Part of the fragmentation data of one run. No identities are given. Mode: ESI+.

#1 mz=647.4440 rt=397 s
- 191.872 104
- 193.047 116
- 423.172 220
- 475.302 226
- 479.232 792
- 535.297 999
- 591.356 655

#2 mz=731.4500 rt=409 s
- 156.964 129
- 196.994 72
- 263.255 56
- 325.211 96
- 475.215 95
- 540.343 68
- 567.432 63
- 591.069 66
- 602.520 121
- 731.458 999

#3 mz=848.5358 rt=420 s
- 86.097 431
- 110.872 41
- 129.842 49
- 135.899 48
- 146.982 999
- 361.047 58
- 575.495 110
- 597.483 548
- 721.478 418
- 780.552 979

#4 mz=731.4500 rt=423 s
- 100.129 45
- 126.990 51
- 156.964 227
- 325.213 76
- 453.234 61
- 475.221 208
- 543.916 53
- 731.460 999

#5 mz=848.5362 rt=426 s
- 81.070 49
- 86.097 353
- 146.982 999
- 330.966 50
- 426.671 53
- 597.488 519
- 721.476 241
- 780.556 645

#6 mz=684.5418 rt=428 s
- 87.014 63
- 149.060 452
- 177.055 92
- 179.034 79
- 193.050 72
- 221.045 813
- 239.055 999
- 257.067 91
- 302.807 65
- 313.127 147
- 322.194 71
- 522.078 76
- 543.998 67

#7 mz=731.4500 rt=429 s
- 83.086 47
- 84.940 52
- 140.945 47
- 153.939 50
- 156.964 106
- 168.066 50
- 196.995 57
- 219.986 56
- 411.876 65
- 453.237 63
- 475.225 67
- 602.519 108
- 731.460 999

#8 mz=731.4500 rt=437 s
- 156.964 234
- 169.140 52
- 170.078 51
- 301.209 53
- 325.211 58
- 408.180 57
- 434.662 54
- 473.396 54
- 475.218 232
- 495.781 57
- 571.642 55
- 602.520 257
- 731.458 999

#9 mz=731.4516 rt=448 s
- 88.039 51
- 156.964 258
- 301.212 62
- 325.212 63
- 429.240 61
- 475.219 107
- 518.601 58
- 605.936 58
- 731.461 999

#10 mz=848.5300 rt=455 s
- 86.096 301
- 146.982 999
- 196.087 43
- 360.069 51
- 413.867 57
- 508.448 51
- 575.504 100
- 597.483 408
- 721.477 461
- 780.551 999

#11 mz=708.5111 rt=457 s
- 134.982 175
- 327.078 100
- 328.081 67
- 383.141 182
- 384.144 224
- 439.203 320
- 440.207 505
- 495.266 519
- 496.269 999
- 551.326 191
- 552.332 650
- 575.500 35
- 597.485 173
- 607.389 125
- 608.395 769
- 664.457 628

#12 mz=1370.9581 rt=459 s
- 383.141 104
- 384.143 108
- 439.204 614
- 440.207 232
- 495.266 999
- 496.267 581
- 511.897 65
- 551.331 513
- 552.332 438
- 607.392 715
- 608.398 598
- 663.454 816
- 664.458 741
- 805.482 66

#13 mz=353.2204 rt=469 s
- 83.060 29
- 103.044 30
- 124.087 172
- 148.087 225
- 230.117 32
- 230.140 999
- 279.198 28

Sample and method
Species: Zea mays, Bacillus subtilis
MS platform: Q-Exactive
Study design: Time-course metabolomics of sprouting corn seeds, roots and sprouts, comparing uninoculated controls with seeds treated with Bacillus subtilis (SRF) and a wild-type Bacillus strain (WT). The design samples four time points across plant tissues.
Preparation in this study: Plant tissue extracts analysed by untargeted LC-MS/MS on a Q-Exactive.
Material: root
Time: time point T4
Data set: Corn Time Laps II
Accession: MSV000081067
